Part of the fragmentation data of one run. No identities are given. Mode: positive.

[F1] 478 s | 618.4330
150.081|23
167.133|24
171.204|26
187.100|23
220.179|26
243.168|30
291.269|37
312.199|28
337.099|33
372.224|24
547.362|29
579.372|24
597.478|37
598.489|100
614.499|44
615.513|72
616.249|25
616.573|30

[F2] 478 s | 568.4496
133.084|12
177.110|10
221.138|7
269.281|3
313.308|16
327.200|16
357.334|9
358.339|4
551.450|100
552.453|37
553.455|8

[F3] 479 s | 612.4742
117.090|6
133.085|12
161.117|8
177.108|14
221.140|12
265.159|5
283.177|4
313.308|13
314.312|7
327.194|5
357.336|12
371.223|12
419.374|5
507.416|5
551.442|9
595.474|100
596.478|21
597.480|8

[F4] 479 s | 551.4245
105.032|15
113.129|15
133.083|100
139.144|18
177.090|46
177.110|44
178.111|16
221.134|23
225.257|12
239.146|13
265.164|13
269.283|17
309.190|13
313.306|21
327.198|75
328.200|20
357.336|21
508.424|13

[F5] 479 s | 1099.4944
105.035|27
106.034|10
111.040|12
177.091|100
183.098|14
201.113|12
255.159|10
377.196|68
378.198|32
420.213|12
485.258|11
577.294|48
578.298|22
777.400|48
778.406|19
923.476|12
977.519|26
978.516|20

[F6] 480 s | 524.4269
133.085|7
177.111|6
283.174|19
313.308|7
357.332|4
507.424|100
508.427|28
509.429|5

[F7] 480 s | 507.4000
97.100|17
125.129|17
133.085|100
141.160|18
169.188|14
177.109|64
195.119|38
207.138|14
221.138|13
225.258|22
239.144|18
283.173|86
284.174|26
313.308|67
314.311|29
357.333|20
463.397|18
505.356|13

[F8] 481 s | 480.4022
133.085|9
177.090|6
177.111|6
239.147|19
313.307|4
357.335|3
463.399|100
464.401|22
465.403|4

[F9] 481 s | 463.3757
105.031|8
127.147|8
133.085|54
134.087|7
151.094|14
155.177|7
177.090|58
177.111|33
178.114|7
195.120|23
239.147|100
240.150|9
313.308|11
314.313|7
341.267|9
357.331|11
383.309|12
419.368|6

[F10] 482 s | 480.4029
133.085|10
177.090|5
177.110|4
239.147|19
313.308|4
463.398|100
464.401|19

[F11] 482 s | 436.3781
133.085|10
177.110|5
195.121|27
196.125|3
313.309|4
419.372|100
420.374|22
421.377|3

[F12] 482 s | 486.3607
427.357|68
466.412|100

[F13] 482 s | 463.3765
105.033|14
133.084|92
134.089|10
141.164|12
151.097|16
177.091|65
178.090|14
195.121|14
225.257|15
239.145|100
240.147|16
241.153|15
269.278|23
341.269|18
383.308|12
419.370|18
420.368|15
460.322|14

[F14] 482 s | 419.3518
111.117|5
117.088|5
125.133|10
127.145|5
133.085|36
134.087|7
141.162|5
151.096|10
155.177|8
172.113|5
177.110|44
195.122|100
196.126|15
225.255|9
226.255|6
269.283|5
313.308|11
375.342|6

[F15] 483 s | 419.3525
107.067|5
111.116|5
133.085|66
134.087|8
135.089|6
139.142|5
141.161|8
149.021|5
151.095|20
155.179|5
169.192|6
177.110|29
178.116|9
195.120|100
196.125|13
225.256|7
313.309|8
314.304|4

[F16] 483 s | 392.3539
133.084|26
151.095|100
152.098|7
225.254|5
269.282|3
313.309|6
375.345|87
376.348|22
377.351|5

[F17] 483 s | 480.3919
86.963|7
105.034|28
133.085|26
155.175|7
161.090|7
177.089|88
178.093|9
216.191|6
239.148|34
240.173|8
269.209|12
310.214|6
313.303|7
341.266|10
400.851|6
440.333|6
463.396|100
464.398|23

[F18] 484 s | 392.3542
133.085|19
151.095|100
152.098|5
313.308|5
375.346|66
376.349|17

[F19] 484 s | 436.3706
133.084|11
151.094|8
155.177|3
177.111|6
195.121|42
196.124|5
197.130|5
221.065|3
225.254|5
235.055|3
296.160|3
313.313|9
329.340|3
357.332|5
419.371|100
420.375|30
421.370|6

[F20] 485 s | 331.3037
89.060|4
105.034|10
106.034|4
107.069|50
108.074|4
113.130|6
123.116|4
141.161|4
149.059|100
150.062|20
155.178|4
235.174|4
253.107|4
269.279|4
272.113|5
286.180|4
314.283|4
324.816|4

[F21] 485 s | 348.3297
97.100|7
99.079|6
107.069|100
114.133|6
121.096|6
127.147|10
141.169|7
151.097|9
155.176|9
217.198|6
225.253|10
236.991|7
297.205|6
316.730|8
331.319|57
332.323|16
332.697|6
343.127|6

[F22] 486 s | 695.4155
95.087|10
173.090|7
175.131|8
183.140|8
201.015|8
233.171|8
279.230|8
337.096|21
344.159|8
353.303|24
354.304|9
363.006|9
364.880|8
365.135|100
366.136|31
381.091|8
459.322|24
693.529|12

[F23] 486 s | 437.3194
105.069|43
121.101|25
133.080|46
133.099|42
142.077|27
147.114|25
159.114|100
187.146|29
197.130|28
198.133|31
213.128|38
251.184|38
261.160|29
281.187|28
284.189|31
313.303|30
419.373|93
420.382|46

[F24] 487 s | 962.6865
173.151|100
174.153|29
217.177|34
231.191|86
233.174|43
234.175|23
261.106|32
289.235|49
411.215|26
427.347|28
463.356|25
493.294|23
523.376|31
623.338|26
945.689|27
945.731|32
946.710|67
958.739|31

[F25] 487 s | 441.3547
109.098|34
110.103|64
119.085|34
121.101|100
133.100|53
135.115|51
147.117|36
149.096|51
157.100|39
159.111|39
161.127|41
189.168|51
191.142|38
203.175|39
425.378|38
426.374|38
427.330|37
439.323|36

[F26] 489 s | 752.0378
115.113|100
157.125|34
163.072|41
173.153|59
175.133|48
214.149|38
231.191|34
234.196|39
290.240|42
337.101|76
365.135|39
401.332|46
423.325|41
425.323|35
666.535|35
717.270|35
749.465|41
749.519|44

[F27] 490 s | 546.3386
125.095|7
133.088|6
159.102|7
164.073|6
183.070|6
201.164|6
211.241|7
239.145|9
256.229|7
337.097|15
398.259|6
407.325|8
449.383|100
450.382|29
466.407|53
467.411|8
468.411|13
544.400|6

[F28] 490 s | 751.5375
99.079|38
115.110|100
117.089|53
133.102|32
173.151|39
174.161|33
230.151|33
267.157|42
311.230|34
323.295|33
338.102|45
365.139|79
423.318|33
493.236|32
709.972|33
747.458|45
747.512|33
749.407|37

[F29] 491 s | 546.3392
89.057|3
133.083|4
214.158|3
239.147|11
281.134|5
303.046|3
337.107|9
338.092|4
344.321|4
449.381|100
449.429|4
450.382|20
451.393|5
466.407|36
467.410|11
468.415|6
471.359|4
509.392|4

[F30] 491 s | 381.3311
91.055|35
107.965|38
123.117|35
125.126|33
133.102|54
139.149|37
143.086|37
145.101|100
160.122|73
169.093|40
173.128|59
199.144|38
233.228|56
250.083|37
255.207|68
285.255|54
311.276|35
379.299|37

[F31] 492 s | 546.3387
133.082|5
139.030|6
207.104|6
240.148|6
243.087|6
255.225|7
306.266|6
309.276|7
317.261|6
337.103|14
343.311|6
449.382|100
450.383|22
451.273|6
451.388|11
466.407|36
467.408|9
544.472|6

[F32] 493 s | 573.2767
142.939|100
151.033|42
169.033|33
229.928|27
267.268|60
281.267|26
304.297|26
337.106|39
361.268|30
405.291|33
409.322|39
440.859|34
449.316|41
453.359|55
469.345|32
470.346|32
493.411|86
571.418|39

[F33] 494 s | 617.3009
133.086|22
142.935|26
195.058|23
199.119|24
221.075|19
221.133|18
239.083|41
241.099|18
243.122|24
265.102|21
281.246|32
287.139|26
309.125|35
425.330|22
469.349|22
497.379|100
498.376|45
537.375|33

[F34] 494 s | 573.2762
107.008|36
133.089|35
147.076|28
221.136|30
257.226|28
258.126|30
284.180|28
285.192|36
299.258|38
301.266|30
337.098|38
365.245|31
368.321|31
434.060|28
469.346|51
493.349|43
493.405|100
552.495|43

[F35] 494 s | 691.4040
97.102|12
107.083|19
171.102|18
227.127|36
296.163|12
365.128|17
397.219|43
415.234|100
416.232|11
416.261|14
483.364|29
484.367|18
653.458|30
654.463|39
655.470|13
688.612|17
689.461|12
689.506|18

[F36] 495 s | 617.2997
133.082|39
142.934|25
195.059|34
221.138|26
237.068|34
243.121|35
265.159|38
281.244|48
361.273|34
449.319|41
497.382|100
498.381|24
513.370|42
606.939|49
607.439|30
607.941|26
610.425|26
615.452|40

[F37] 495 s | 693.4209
97.065|34
107.083|37
125.094|51
130.058|37
135.082|39
149.060|45
154.092|40
166.081|42
227.134|52
228.129|34
253.209|36
307.235|36
337.108|100
366.132|60
366.389|34
416.233|48
690.498|39
691.429|67

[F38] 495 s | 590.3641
80.877|7
112.084|8
131.085|7
133.089|7
151.115|7
159.082|7
255.072|7
260.242|7
283.169|11
292.239|7
355.789|7
377.802|8
493.406|65
494.413|9
510.433|100
511.437|33
584.922|14
585.451|7

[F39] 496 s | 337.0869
151.069|9
151.093|11
171.055|12
191.017|10
272.871|9
298.309|100
298.790|10
299.124|12
299.314|12
319.071|8
321.310|12
335.184|20

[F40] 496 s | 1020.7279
101.094|32
107.085|34
129.069|38
173.153|100
226.089|35
245.150|35
247.190|38
275.254|35
321.140|32
351.169|37
404.250|38
478.377|32
493.406|34
515.358|38
531.360|47
617.321|44
643.451|34
1018.716|37

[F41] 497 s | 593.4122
133.085|15
233.077|8
298.306|10
337.110|6
493.410|11
499.414|5
510.432|27
511.435|21
512.427|6
515.389|100
516.397|35
551.356|7
584.925|8
585.418|10
585.926|7
587.406|7
590.406|8
591.456|6

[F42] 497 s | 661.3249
95.089|27
163.077|22
177.087|28
178.103|22
195.059|38
239.085|23
241.215|21
265.096|31
283.106|22
313.271|25
317.243|22
337.102|37
365.134|76
407.213|23
541.407|100
543.402|28
566.438|25
658.450|28

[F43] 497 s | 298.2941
89.061|23
102.098|20
109.104|21
115.052|22
123.078|19
157.120|26
184.893|20
211.209|20
219.215|27
228.111|19
229.213|100
234.856|19
247.224|23
249.967|19
257.247|73
261.224|19
265.146|29
296.196|21

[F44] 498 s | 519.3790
115.110|13
173.152|27
175.129|10
231.193|14
233.114|9
243.175|15
269.714|15
298.745|15
349.223|12
387.265|10
510.890|100
511.391|55
511.897|17
512.393|11
513.367|30
513.865|25
517.338|13
517.390|18

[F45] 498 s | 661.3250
109.098|15
195.056|18
227.193|12
239.084|18
243.121|20
265.100|22
283.112|17
309.122|17
353.150|15
355.211|12
361.266|30
362.270|12
541.404|100
542.412|46
543.394|11
557.403|11
581.399|15
641.455|11

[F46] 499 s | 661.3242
142.934|28
151.030|16
177.088|13
195.058|29
212.976|15
237.065|18
239.082|28
265.097|34
287.142|21
367.250|14
385.217|15
405.299|13
541.403|100
542.410|59
543.408|15
581.391|26
623.473|18
647.415|16

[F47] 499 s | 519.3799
117.088|13
173.151|34
175.130|12
185.134|13
231.192|19
233.169|10
241.200|16
243.173|13
269.715|25
272.190|14
327.754|12
347.278|10
510.890|100
511.393|86
511.893|12
513.363|53
513.865|13
514.370|27

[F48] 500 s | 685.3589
105.032|34
117.091|21
132.992|17
169.157|18
177.094|37
205.191|17
215.148|20
265.163|18
293.215|17
323.145|17
331.309|17
559.416|30
560.416|29
603.442|100
604.448|81
605.467|26
681.445|27
682.591|21

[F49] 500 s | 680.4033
111.041|14
129.051|10
177.089|40
337.102|40
338.105|10
341.267|38
342.270|11
365.132|100
366.137|20
377.198|18
378.203|12
541.373|13
542.374|8
598.485|28
599.491|16
600.490|10
603.441|24
663.410|10

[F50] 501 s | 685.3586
106.034|13
129.058|10
177.089|42
178.091|15
211.143|9
309.283|10
338.103|13
341.264|10
342.274|18
377.191|16
378.197|13
400.294|10
542.379|10
599.419|11
603.440|100
604.444|64
605.454|16
683.463|10

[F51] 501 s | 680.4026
105.033|22
111.042|22
129.053|17
177.089|96
178.091|23
337.103|65
338.107|17
341.267|76
342.268|22
365.133|100
366.138|27
377.195|53
541.369|46
581.460|18
598.489|59
599.490|41
603.439|41
663.406|26

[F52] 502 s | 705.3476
163.075|12
195.060|13
239.083|10
287.143|8
309.125|8
337.100|12
343.147|11
365.135|100
366.136|17
405.285|11
537.372|6
585.432|67
586.435|22
603.435|7
604.444|8
605.453|14
606.464|7
702.368|7

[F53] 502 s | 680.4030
105.033|25
177.088|97
337.101|54
338.103|11
341.266|45
342.277|10
365.134|100
366.136|39
377.191|33
378.194|10
541.368|9
542.368|12
598.484|34
599.488|18
603.446|27
604.450|14
663.407|19
664.406|9

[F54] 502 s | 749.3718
115.109|18
173.154|12
231.193|18
232.198|12
269.719|27
298.738|12
301.218|10
327.135|10
337.104|14
405.309|14
450.319|11
629.457|100
630.458|38
631.464|11
648.474|22
649.468|14
743.060|13
747.559|23

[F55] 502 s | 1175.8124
153.069|6
181.106|5
189.169|5
193.122|9
334.243|6
363.086|6
397.378|7
398.384|8
427.360|6
442.204|5
594.468|11
595.422|6
595.468|7
596.485|10
599.429|100
600.427|36
601.430|6
603.468|7

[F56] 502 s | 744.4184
155.110|5
173.152|9
214.149|4
233.214|4
241.197|4
269.709|4
365.137|6
366.142|6
515.516|5
563.494|5
629.455|20
647.335|5
647.468|100
648.343|5
648.473|54
649.472|16
650.482|8
742.607|14

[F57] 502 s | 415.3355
96.086|69
105.068|69
107.085|66
116.054|78
121.101|72
133.100|69
142.075|75
160.120|69
203.177|66
213.163|75
243.229|69
273.229|69
289.242|72
373.214|72
380.334|78
395.372|72
413.260|88
413.320|100

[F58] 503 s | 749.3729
115.110|16
117.086|23
173.153|54
177.089|29
231.193|49
269.718|25
283.112|18
289.239|19
298.741|16
307.250|18
337.103|40
629.457|100
630.460|26
631.456|28
647.473|16
648.481|17
649.473|30
743.549|18

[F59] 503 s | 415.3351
105.072|100
111.115|62
113.098|81
123.113|70
145.055|57
145.098|57
161.090|57
162.909|59
169.100|62
188.151|57
201.167|62
207.201|57
213.147|54
271.199|57
341.280|54
375.121|54
395.368|70
413.274|54

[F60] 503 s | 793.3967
123.114|23
308.201|24
355.189|21
365.132|42
388.794|22
452.156|26
479.333|42
549.489|22
659.225|22
673.484|85
674.487|100
675.498|22
691.487|50
692.504|28
693.508|44
757.028|22
789.587|22
791.576|26

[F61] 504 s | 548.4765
121.096|33
133.102|38
137.130|33
149.103|38
198.220|39
209.108|34
239.235|34
251.160|41
277.217|43
291.199|33
292.252|34
294.923|46
300.290|100
333.222|36
337.103|82
425.352|44
465.369|56
505.154|34

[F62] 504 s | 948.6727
133.093|42
177.115|40
233.135|45
235.128|42
243.078|51
249.135|42
276.014|45
299.189|43
337.105|70
365.132|100
477.308|51
491.371|72
608.382|43
613.493|43
675.460|47
749.438|53
794.453|43
944.666|49

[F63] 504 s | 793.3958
119.083|29
141.117|33
212.118|29
218.078|28
293.205|31
327.200|29
337.099|87
339.296|31
357.313|28
365.129|65
399.248|30
464.298|28
481.347|45
483.382|35
673.487|100
674.484|70
692.502|44
693.492|29

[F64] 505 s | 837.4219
195.133|20
249.106|19
270.715|21
316.037|24
330.242|21
337.097|45
363.158|19
497.350|22
521.433|22
551.383|20
673.586|21
717.509|100
718.514|56
736.521|48
747.725|20
800.584|23
818.618|23
835.542|40

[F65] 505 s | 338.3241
95.083|28
97.100|38
111.114|40
135.115|43
142.120|51
158.954|36
158.972|25
163.141|23
170.153|26
191.180|29
198.194|23
254.244|24
266.252|24
268.260|30
299.290|29
303.302|100
321.312|82
322.314|56

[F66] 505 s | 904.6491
107.969|80
131.064|67
141.088|77
179.110|80
185.020|73
255.126|70
325.193|67
337.100|100
379.822|70
423.333|77
433.145|73
451.036|73
565.279|70
574.386|93
589.441|83
703.403|73
703.482|67
888.669|93

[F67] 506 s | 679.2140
106.035|5
115.073|4
177.090|18
270.201|5
301.221|5
315.185|5
337.104|49
338.103|9
341.269|11
365.133|100
366.137|28
367.140|9
377.197|9
378.212|5
429.310|8
541.380|5
663.406|12
677.449|9

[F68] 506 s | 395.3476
109.101|20
117.067|18
119.085|18
125.129|22
133.099|33
141.159|19
143.089|20
145.099|28
149.018|16
163.148|19
165.164|20
177.165|27
187.151|30
195.124|21
241.193|19
247.246|20
275.269|19
393.294|100

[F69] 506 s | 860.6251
109.102|62
111.080|84
134.104|62
149.091|59
171.094|68
177.107|59
220.873|89
413.273|68
477.353|76
478.350|62
487.403|62
489.355|92
490.355|86
499.398|62
715.498|59
843.655|100
844.647|76
857.580|84

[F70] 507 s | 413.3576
95.083|27
105.069|31
117.067|14
129.068|15
145.099|13
147.115|17
159.113|34
161.129|11
171.117|16
173.131|24
199.144|16
213.160|15
247.244|21
273.216|30
301.138|18
395.365|100
396.368|41
411.359|19

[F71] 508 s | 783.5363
149.020|4
241.178|4
393.295|100
394.299|29
395.302|7
413.262|34
414.267|11

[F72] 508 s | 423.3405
93.068|15
109.065|14
109.099|36
121.102|17
131.082|15
175.110|22
189.164|14
191.179|14
193.156|17
201.159|18
204.181|15
217.194|32
219.174|24
220.182|15
245.185|23
327.264|100
337.107|15
339.268|32

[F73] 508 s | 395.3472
105.068|36
129.068|30
131.085|47
133.100|57
145.099|100
146.105|43
159.116|89
173.131|33
187.145|34
199.142|33
201.162|30
213.158|29
241.191|41
255.213|67
275.273|39
297.258|29
301.286|33
393.295|59

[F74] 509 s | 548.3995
115.111|19
117.089|8
173.152|41
175.130|12
231.191|16
233.177|10
269.714|16
272.198|15
289.237|10
295.225|10
298.739|10
356.781|10
405.324|8
539.910|100
540.413|91
540.915|45
542.388|34
542.885|19

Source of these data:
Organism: Homo sapiens
Mass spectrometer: maXis
Material: skin swab
Data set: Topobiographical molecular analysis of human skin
